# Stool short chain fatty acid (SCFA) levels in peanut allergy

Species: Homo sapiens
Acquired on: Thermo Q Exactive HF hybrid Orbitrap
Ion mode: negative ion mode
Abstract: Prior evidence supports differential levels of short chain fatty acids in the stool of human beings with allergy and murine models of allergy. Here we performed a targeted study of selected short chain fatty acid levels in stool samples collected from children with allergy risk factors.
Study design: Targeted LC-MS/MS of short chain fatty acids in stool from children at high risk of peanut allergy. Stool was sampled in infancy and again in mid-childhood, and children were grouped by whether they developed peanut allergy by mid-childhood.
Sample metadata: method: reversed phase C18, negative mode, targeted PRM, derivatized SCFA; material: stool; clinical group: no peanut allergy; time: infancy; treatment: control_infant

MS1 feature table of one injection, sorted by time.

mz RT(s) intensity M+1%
173.117 534 4.5e3 -
392.869 535 3.9e3 -
230.909 535 3.7e3 -
361.872 535 1.4e4 -
342.873 535 5.3e3 -
484.159 535 4.8e3 -
295.882 535 4.0e3 -
343.894 535 3.8e3 -
389.891 535 3.8e3 -
171.831 535 4.2e3 -
290.899 535 4.1e3 -
314.151 536 5.3e3 -
159.102 537 8.0e3 -
325.862 537 1.0e4 -
324.859 537 4.8e3 -
383.136 537 1.5e4 -
437.098 537 1.3e4 -
464.117 537 1.1e4 -
380.136 537 6.7e3 -
324.172 537 6.7e3 -
469.109 537 6.4e3 -
309.153 537 4.7e3 -
235.990 538 9.5e3 -
163.896 538 9.1e3 -
163.940 538 7.0e3 -
365.140 538 6.8e3 -
363.869 538 5.8e3 -
181.016 538 5.0e3 -
469.227 538 4.3e3 -
439.095 538 4.1e3 -
157.871 538 7.0e3 -
174.996 538 6.4e3 -
242.875 538 6.0e3 -
207.984 538 4.4e3 -
184.889 538 4.3e3 -
226.900 538 3.8e3 -
313.112 538 5.0e3 -
171.831 538 4.2e3 -
342.947 538 3.8e3 -
180.041 538 3.8e3 -
216.132 538 1.5e4 -
358.178 538 5.2e3 -
411.185 539 1.7e4 31
196.946 539 1.2e4 -
444.891 539 5.9e3 -
305.098 539 4.2e3 -
184.895 539 3.7e3 -
209.935 540 9.3e3 -
386.862 540 5.6e3 -
257.819 540 4.5e3 -
180.029 540 4.5e3 -
237.110 540 1.9e4 -
380.108 540 5.9e3 -
344.144 540 1.1e4 -
171.027 541 4.3e3 -
259.155 541 3.9e3 -
209.833 541 4.4e3 -
324.943 541 3.8e3 -
213.015 541 2.4e4 -
298.887 541 5.1e3 -
171.831 541 4.7e3 -
341.126 541 4.4e3 -
329.838 541 1.0e4 -
342.825 542 3.9e3 -
265.910 542 2.1e4 -
235.990 542 9.4e3 -
174.996 542 6.3e3 -
397.826 542 4.9e3 -
181.015 542 4.8e3 -
157.871 542 5.7e3 -
409.130 542 3.7e3 -
227.128 542 4.1e3 -
382.069 543 7.7e3 -
331.072 543 4.8e3 -
264.909 543 4.6e3 -
169.833 544 1.2e4 -
157.871 544 6.7e3 -
437.848 544 5.2e3 -
171.831 544 4.7e3 -
250.887 544 9.4e3 -
487.237 544 5.8e3 -
311.096 544 5.6e3 -
276.922 544 3.9e3 -
157.871 545 5.5e3 -
391.897 545 4.2e3 -
166.926 546 4.3e3 -
166.014 546 4.4e3 -
171.831 546 4.2e3 -
263.889 546 4.1e3 -
368.890 546 1.2e4 -
160.914 546 4.6e3 -
401.121 547 2.1e4 -
302.899 547 9.2e3 -
357.174 547 2.0e4 24
388.183 547 5.3e3 -
342.177 547 4.3e3 -
411.855 547 5.1e3 -
311.852 547 4.0e3 -
207.984 547 3.9e3 -
309.856 547 9.3e3 -
181.016 547 4.7e3 -
267.887 547 4.0e3 -
470.143 547 3.8e3 -
235.990 548 9.9e3 -
296.997 548 8.4e3 -
174.996 548 6.7e3 -
157.871 548 4.2e3 -
471.242 548 2.4e4 30
235.863 548 6.0e3 -
170.832 548 4.7e3 -
253.108 548 4.0e3 -
174.915 548 3.9e3 -
308.156 548 2.3e4 -
246.157 548 7.8e3 -
291.166 548 6.5e3 -
193.932 548 6.5e3 -
308.161 548 5.1e3 -
417.116 549 1.4e4 -
342.051 549 1.2e4 -
285.973 549 6.3e3 -
195.924 549 3.8e3 -
291.865 549 3.9e3 -
325.111 549 1.1e4 -
358.147 549 8.4e3 -
157.871 549 5.5e3 -
390.874 549 5.0e3 -
387.114 549 4.0e3 -
341.905 549 3.8e3 -
222.052 550 2.2e4 -
243.148 550 8.3e3 -
239.128 550 4.1e3 -
475.268 550 2.2e4 27
336.045 550 1.1e4 -
196.946 550 1.2e4 -
298.943 550 4.3e3 -
341.179 550 4.0e3 -
379.922 550 3.7e3 -
262.047 550 2.3e4 -
324.176 550 1.6e4 -
196.921 550 1.0e4 -
190.947 550 6.3e3 -
167.836 551 1.4e4 -
160.935 551 7.6e3 -
443.257 551 6.0e3 -
186.914 551 4.5e3 -
443.096 551 2.0e4 25
235.990 551 8.7e3 -
174.996 551 5.9e3 -
318.875 551 6.9e3 -
415.137 551 6.5e3 -
310.862 551 4.4e3 -
311.132 552 2.1e4 19
399.920 552 1.1e4 -
451.270 552 9.0e3 -
304.091 552 8.9e3 -
388.879 552 5.8e3 -
187.888 552 4.5e3 -
274.960 552 4.0e3 -
181.946 552 4.5e3 -
188.887 552 4.2e3 -
334.992 552 1.9e4 -
189.920 552 9.9e3 -
408.224 552 8.7e3 -
449.014 552 7.1e3 -
327.180 552 6.3e3 -
336.990 552 5.2e3 -
237.101 553 1.6e4 -
420.841 553 1.5e4 -
285.117 553 4.4e3 -
296.997 553 9.4e3 -
339.200 553 2.2e4 -
282.109 553 1.1e4 -
487.237 553 8.1e3 -
254.905 553 5.6e3 -
307.875 553 4.9e3 -
181.016 553 4.4e3 -
184.895 553 4.4e3 -
312.172 553 1.3e4 -
393.172 553 1.1e4 -
216.853 553 6.1e3 -
393.849 553 4.7e3 -
313.165 554 2.5e4 -
320.891 554 2.0e4 -
151.039 554 1.5e4 -
228.903 554 1.1e4 -
252.996 554 1.0e4 -
376.904 554 8.5e3 -
488.829 554 7.4e3 -
339.110 554 7.1e3 -
461.143 554 5.7e3 -
224.999 554 1.3e4 -
345.052 555 1.6e4 -
308.916 555 1.4e4 -
482.272 555 6.2e3 -
292.163 555 1.1e4 -
381.135 555 1.7e4 -
442.894 555 1.4e4 -
321.176 556 2.5e4 -
232.764 556 2.5e4 -
365.883 556 2.4e4 -
362.941 556 2.2e4 -
339.053 556 1.8e4 -
386.088 556 1.5e4 -
337.057 557 2.5e4 -
456.075 557 2.4e4 -
448.042 557 2.1e4 -
212.881 557 1.6e4 -
198.922 557 1.6e4 -
377.239 557 2.4e4 -
382.051 557 2.1e4 -
443.865 557 2.1e4 -
370.025 557 2.0e4 -
284.131 557 1.8e4 -
245.689 557 1.7e4 -
196.946 557 1.5e4 -
157.871 557 1.1e4 -
306.143 558 2.3e4 -
199.058 558 1.1e4 -
405.265 559 2.1e4 -
271.921 559 2.3e4 -
451.270 559 2.2e4 -
230.956 559 1.5e4 -
300.932 559 1.1e4 -
201.113 559 9.6e3 -
283.913 559 1.5e4 -
220.912 559 1.5e4 -
215.128 559 1.2e4 -
182.899 559 1.0e4 -
162.892 559 1.0e4 -
228.902 559 1.0e4 -
222.899 559 5.9e3 -
255.922 559 5.6e3 -
398.886 560 9.5e3 -
325.901 560 8.8e3 -
356.831 560 8.8e3 -
482.272 560 7.0e3 -
180.812 560 5.7e3 -
310.862 560 5.5e3 -
254.905 560 5.1e3 -
223.902 560 5.8e3 -
363.869 560 5.7e3 -
252.883 560 5.1e3 -
304.091 560 1.4e4 -
234.934 560 7.9e3 -
354.040 560 5.9e3 -
214.107 560 4.8e3 -
188.932 560 4.6e3 -
174.001 560 4.2e3 -
237.101 561 1.8e4 -
449.014 561 8.7e3 -
323.909 561 8.0e3 -
386.862 561 5.9e3 -
433.093 561 5.6e3 -
176.922 561 5.1e3 -
489.871 561 4.6e3 -
264.909 561 4.3e3 -
210.916 561 4.0e3 -
237.907 561 3.9e3 -
261.851 561 2.6e4 21
282.109 561 2.1e4 -
265.910 561 1.9e4 -
199.921 561 1.4e4 -
301.918 561 1.3e4 -
176.816 561 1.2e4 -
222.911 561 8.3e3 -
221.902 561 6.7e3 -
159.893 561 5.6e3 -
361.202 561 5.4e3 -
273.923 561 4.9e3 -
200.933 561 4.6e3 -
417.925 561 4.5e3 -
254.749 561 4.0e3 -
334.992 561 1.9e4 -
211.097 561 1.0e4 -
157.871 561 8.1e3 -
385.939 561 6.8e3 -
336.990 561 6.0e3 -
381.027 561 5.5e3 -
316.135 561 5.1e3 -
393.849 561 3.8e3 -
275.880 561 2.2e4 -
256.846 561 5.0e3 -
315.123 562 1.4e4 -
273.171 562 6.8e3 -
229.937 562 4.9e3 -
209.935 562 1.1e4 -
193.931 562 6.5e3 -
292.987 562 5.4e3 -
350.858 562 4.6e3 -
240.928 562 2.1e4 -
178.815 562 1.5e4 -
247.923 562 1.1e4 -
325.862 562 8.7e3 -
254.926 562 6.3e3 -
339.142 562 6.2e3 -
188.887 562 4.5e3 -
156.894 562 4.5e3 -
284.925 562 4.5e3 -
375.878 562 1.5e4 -
245.091 562 1.4e4 -
207.836 562 8.9e3 -
237.897 562 4.4e3 -
369.861 562 4.0e3 -
210.983 562 3.8e3 -
253.955 563 1.5e4 -
205.839 563 9.8e3 -
429.859 563 8.0e3 -
379.821 563 5.9e3 -
327.859 563 4.1e3 -
152.034 563 4.0e3 -
197.922 563 2.5e4 -
215.930 563 1.6e4 -
241.882 563 1.1e4 -
323.900 563 4.2e3 -
311.852 563 3.8e3 -
217.928 563 1.3e4 -
235.861 563 9.8e3 -
233.946 563 7.7e3 -
271.155 563 6.2e3 -
267.848 563 5.9e3 -
154.973 563 4.5e3 -
207.877 563 4.3e3 -
248.900 563 4.1e3 -
166.014 563 4.0e3 -
368.165 563 3.8e3 -
357.137 563 8.1e3 -
369.906 563 6.3e3 -
245.230 563 6.3e3 -
257.908 563 5.1e3 -
445.111 563 5.0e3 -
343.158 564 9.2e3 -
216.853 564 7.3e3 -
320.903 564 5.4e3 -
257.819 564 4.5e3 -
341.179 564 4.3e3 -
295.882 564 3.9e3 -
334.911 564 3.9e3 -
244.948 564 3.8e3 -
222.088 564 8.3e3 -
153.932 564 7.6e3 -
327.127 564 7.2e3 -
196.940 564 6.6e3 -
253.903 564 4.0e3 -
189.920 564 9.5e3 -
402.186 564 8.9e3 -
340.203 564 8.4e3 -
469.226 564 6.4e3 -
343.122 564 5.9e3 -
199.097 564 3.9e3 -
339.908 565 8.8e3 -
261.892 565 5.5e3 -
174.997 565 4.3e3 -
342.213 565 1.4e4 -
277.877 565 7.8e3 -
309.879 565 6.7e3 -
291.884 565 6.0e3 -
311.833 565 5.8e3 -
171.831 565 4.3e3 -
361.872 565 1.4e4 -
312.136 565 4.5e3 -
332.077 566 1.5e4 -
329.838 566 1.1e4 -
466.952 566 1.0e4 -
265.890 566 9.7e3 -
309.856 566 9.7e3 -
428.978 566 9.0e3 -
232.932 566 8.8e3 -
322.887 566 7.3e3 -
174.914 566 7.1e3 -
430.976 566 6.5e3 -
428.960 566 5.8e3 -
240.910 566 4.9e3 -
352.872 566 4.9e3 -
351.901 566 4.7e3 -
435.044 566 4.4e3 -
156.894 566 4.2e3 -
241.892 566 1.1e4 -
449.015 566 1.0e4 -
464.954 566 9.7e3 -
426.962 566 8.5e3 -
467.054 566 7.5e3 -
476.002 566 7.3e3 -
477.011 566 6.8e3 -
425.162 566 4.8e3 -
299.149 566 4.0e3 -
163.896 566 8.5e3 -
275.906 566 5.8e3 -
314.851 566 4.1e3 -
322.893 566 3.8e3 -
235.990 566 9.2e3 -
315.127 566 4.7e3 -
427.970 566 4.5e3 -
185.081 566 3.9e3 -
228.994 566 3.9e3 -
311.132 567 2.3e4 -
215.868 567 1.4e4 -
167.836 567 1.3e4 -
399.920 567 1.2e4 -
174.996 567 6.4e3 -
241.144 567 5.4e3 -
